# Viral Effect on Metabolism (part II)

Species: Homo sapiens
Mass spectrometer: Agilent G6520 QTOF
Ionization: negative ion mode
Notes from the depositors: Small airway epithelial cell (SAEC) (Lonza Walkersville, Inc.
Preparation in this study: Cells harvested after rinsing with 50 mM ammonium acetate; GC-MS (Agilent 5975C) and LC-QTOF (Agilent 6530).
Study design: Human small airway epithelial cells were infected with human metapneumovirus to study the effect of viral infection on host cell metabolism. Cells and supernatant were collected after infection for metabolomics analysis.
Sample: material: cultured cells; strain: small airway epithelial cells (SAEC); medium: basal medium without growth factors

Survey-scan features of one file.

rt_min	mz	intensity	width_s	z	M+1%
3.91	511.302	1.4e3	17	-	-
3.91	367.353	1.1e3	26	-	-
3.94	620.239	1.1e3	48	-	-
3.94	358.159	1.1e3	10	-	-
3.96	473.205	3.3e3	50	1	31
3.96	239.122	1.8e3	15	-	-
3.96	180.992	1.5e3	7	-	-
3.97	447.134	3.1e3	17	-	-
3.99	357.183	1.3e3	18	-	-
4.02	262.076	1.9e3	20	-	-
4.04	211.065	3.6e3	151	-	-
4.04	272.108	2.0e3	57	-	-
4.04	315.253	2.0e3	46	-	-
4.04	483.272	1.7e3	20	-	-
4.04	334.141	1.4e3	33	-	-
4.04	271.219	1.2e3	8	-	-
4.04	700.526	1.2e3	31	-	-
4.06	115.070	2.0e3	6	-	-
4.07	311.153	1.7e3	12	-	-
4.07	286.101	1.7e3	7	-	-
4.07	507.271	1.4e3	14	-	-
4.07	397.156	1.1e3	26	-	-
4.09	205.054	2.6e3	172	-	-
4.09	212.070	2.1e3	27	-	-
4.09	403.141	1.2e3	8	-	-
4.09	562.174	1.1e3	7	-	-
4.11	220.065	2.3e3	64	-	-
4.11	273.105	1.3e3	35	-	-
4.12	250.021	1.7e3	23	-	-
4.12	261.056	1.3e3	23	-	-
4.12	433.314	1.2e3	7	-	-
4.12	237.091	1.1e3	24	-	-
4.14	388.125	1.3e3	24	-	-
4.16	355.153	1.6e3	41	-	-
4.16	394.190	1.5e3	34	-	-
4.16	327.157	1.3e3	14	-	-
4.16	221.016	1.2e3	26	-	-
4.17	344.140	2.8e3	6	-	-
4.17	516.146	2.0e3	48	-	-
4.17	385.077	1.9e3	23	-	-
4.17	225.186	1.9e3	17	-	-
4.19	330.143	3.6e3	54	-	-
4.19	481.250	1.9e3	10	-	-
4.19	275.106	1.6e3	59	-	-
4.19	482.174	1.5e3	40	-	-
4.19	273.104	1.3e3	21	-	-
4.19	403.135	1.3e3	7	-	-
4.21	399.087	3.3e3	7	-	-
4.21	290.037	2.2e3	44	-	-
4.21	291.101	1.8e3	122	-	-
4.21	257.169	1.8e3	16	-	-
4.21	311.218	1.4e3	28	-	-
4.21	330.078	1.3e3	62	-	-
4.22	262.073	1.7e3	73	-	-
4.22	706.993	1.1e3	122	-	-
4.24	561.165	3.4e3	51	-	-
4.24	249.035	2.9e3	43	-	-
4.24	213.186	2.8e3	22	-	-
4.24	461.196	2.4e3	45	-	-
4.24	469.166	1.8e3	62	-	-
4.24	295.125	1.7e3	46	-	-
4.24	394.193	1.3e3	20	-	-
4.24	125.017	1.1e3	11	-	-
4.26	502.151	3.2e3	57	-	-
4.27	518.131	2.4e3	60	1	39
4.27	253.110	1.6e3	5	-	-
4.27	274.054	1.6e3	28	-	-
4.27	237.088	1.2e3	10	-	-
4.27	579.205	1.2e3	19	-	-
4.29	373.174	1.7e3	59	-	-
4.29	152.037	1.6e3	16	-	-
4.29	562.167	1.3e3	25	-	-
4.29	174.047	1.2e3	12	-	-
4.29	325.024	1.2e3	16	-	-
4.29	255.372	1.1e3	5	-	-
4.29	614.228	1.1e3	17	-	-
4.31	346.130	2.4e3	43	-	-
4.31	351.096	1.3e3	48	-	-
4.31	334.143	1.1e3	9	-	-
4.32	314.104	3.6e3	41	-	-
4.32	132.997	1.5e3	66	-	-
4.32	494.160	1.3e3	19	-	-
4.32	532.127	1.1e3	29	-	-
4.34	499.148	1.4e3	36	-	-
4.34	221.019	1.2e3	6	-	-
4.34	420.136	1.2e3	34	-	-
4.34	455.102	1.2e3	19	-	-
4.36	619.229	2.2e3	36	-	-
4.36	194.056	1.7e3	184	-	-
4.36	482.178	1.4e3	7	-	-
4.36	313.235	1.2e3	27	-	-
4.36	257.235	1.2e3	27	-	-
4.37	613.221	3.5e3	44	1	37
4.37	344.144	3.2e3	13	-	-
4.37	217.026	2.0e3	11	-	-
4.37	503.159	1.4e3	66	-	-
4.37	387.116	1.1e3	12	-	-
4.37	383.063	1.1e3	20	-	-
4.39	598.250	2.8e3	47	1	34
4.39	241.214	2.4e3	8	-	-
4.39	635.204	1.3e3	49	1	42
4.42	381.084	3.3e3	62	-	-
4.42	691.211	2.3e3	48	-	-
4.42	318.118	2.2e3	40	-	-
4.42	860.241	1.4e3	47	-	-
4.42	427.320	1.4e3	11	-	-
4.42	358.154	1.3e3	26	-	-
4.42	250.020	1.3e3	20	-	-
4.42	237.091	1.2e3	11	-	-
4.42	562.173	1.2e3	29	-	-
4.44	844.268	2.2e3	46	1	44
4.44	357.150	1.7e3	16	-	-
4.44	839.263	1.5e3	40	1	63
4.44	365.267	1.4e3	9	-	-
4.44	1037.073	1.2e3	49	-	-
4.44	579.204	1.1e3	13	-	-
4.46	403.132	1.6e3	10	-	-
4.46	271.028	1.1e3	12	-	-
4.47	385.073	2.1e3	18	-	-
4.47	473.181	1.5e3	11	-	-
4.47	540.177	1.5e3	15	-	-
4.47	494.153	1.2e3	13	-	-
4.49	619.232	1.6e3	9	-	-
4.49	836.277	1.4e3	53	-	-
4.49	586.254	1.4e3	20	-	-
4.49	174.054	1.3e3	13	-	-
4.49	775.445	1.1e3	19	1	47
4.51	325.184	1.7e3	58	-	-
4.51	457.174	1.7e3	31	-	-
4.51	365.262	1.2e3	11	-	-
4.51	383.116	1.1e3	7	-	-
4.51	197.154	1.1e3	19	-	-
4.51	329.232	1.1e3	18	-	-
4.52	185.154	3.0e3	23	-	-
4.52	339.198	1.1e3	72	-	-
4.52	132.013	1.1e3	49	-	-
4.54	249.032	2.9e3	13	-	-
4.54	271.227	2.7e3	24	-	-
4.56	315.253	2.2e3	25	-	-
4.56	221.015	1.6e3	33	-	-
4.56	415.041	1.5e3	65	-	-
4.56	824.291	1.3e3	39	-	-
4.57	132.997	1.3e3	46	-	-
4.61	1069.304	2.4e3	26	-	-
4.61	314.108	1.4e3	11	-	-
4.61	125.015	1.4e3	12	-	-
4.61	311.164	1.4e3	11	-	-
4.62	326.126	1.1e3	55	-	-
4.64	1085.278	2.1e3	24	1	47
4.64	757.157	2.0e3	34	1	32
4.64	269.245	1.6e3	8	-	-
4.66	744.175	1.2e3	52	1	62
4.66	579.204	1.1e3	20	-	-
4.66	424.112	1.1e3	16	-	-
4.67	385.077	2.7e3	14	-	-
4.67	478.153	1.9e3	33	-	-
4.67	529.168	1.5e3	14	-	-
4.67	1070.308	1.1e3	35	1	49
4.69	727.188	3.3e3	47	-	-
4.69	261.058	1.9e3	25	-	-
4.69	499.143	1.7e3	15	1	50
4.69	383.064	1.6e3	19	-	-
4.69	820.273	1.3e3	18	-	-
4.69	387.112	1.2e3	9	-	-
4.69	165.023	1.1e3	62	-	-
4.69	388.122	1.1e3	16	-	-
4.71	743.172	3.7e3	42	-	-
4.71	461.039	1.5e3	49	-	-
4.72	539.140	2.0e3	55	-	-
4.72	528.166	1.7e3	22	-	-
4.72	1063.297	1.5e3	23	-	-
4.72	483.133	1.4e3	18	-	-
4.72	150.041	1.3e3	10	-	-
4.72	217.025	1.2e3	8	-	-
4.72	522.145	1.2e3	23	-	-
4.72	421.044	1.1e3	12	-	-
4.74	344.123	3.2e3	25	-	-
4.74	607.263	1.1e3	47	-	-
4.76	728.193	1.2e3	32	-	-
4.77	201.037	2.8e3	51	-	-
4.77	507.189	2.8e3	15	-	-
4.77	115.066	2.5e3	45	-	-
4.77	453.092	1.6e3	18	-	-
4.77	181.059	1.2e3	19	-	-
4.79	376.142	1.7e3	34	-	-
4.79	179.178	1.2e3	13	-	-
4.81	385.073	3.1e3	24	1	23
4.81	147.045	2.8e3	28	-	-
4.81	909.296	2.3e3	11	1	45
4.81	365.107	1.8e3	46	-	-
4.82	271.084	3.7e3	237	-	-
4.82	467.107	1.8e3	18	-	-
4.82	316.115	1.6e3	45	-	-
4.82	150.043	1.5e3	49	-	-
4.82	882.997	1.2e3	106	-	-
4.86	439.081	1.5e3	25	-	-
4.86	512.142	1.4e3	15	-	-
4.87	583.152	1.5e3	15	1	43
4.87	1149.689	1.3e3	33	1	61
4.89	383.142	1.8e3	10	-	-
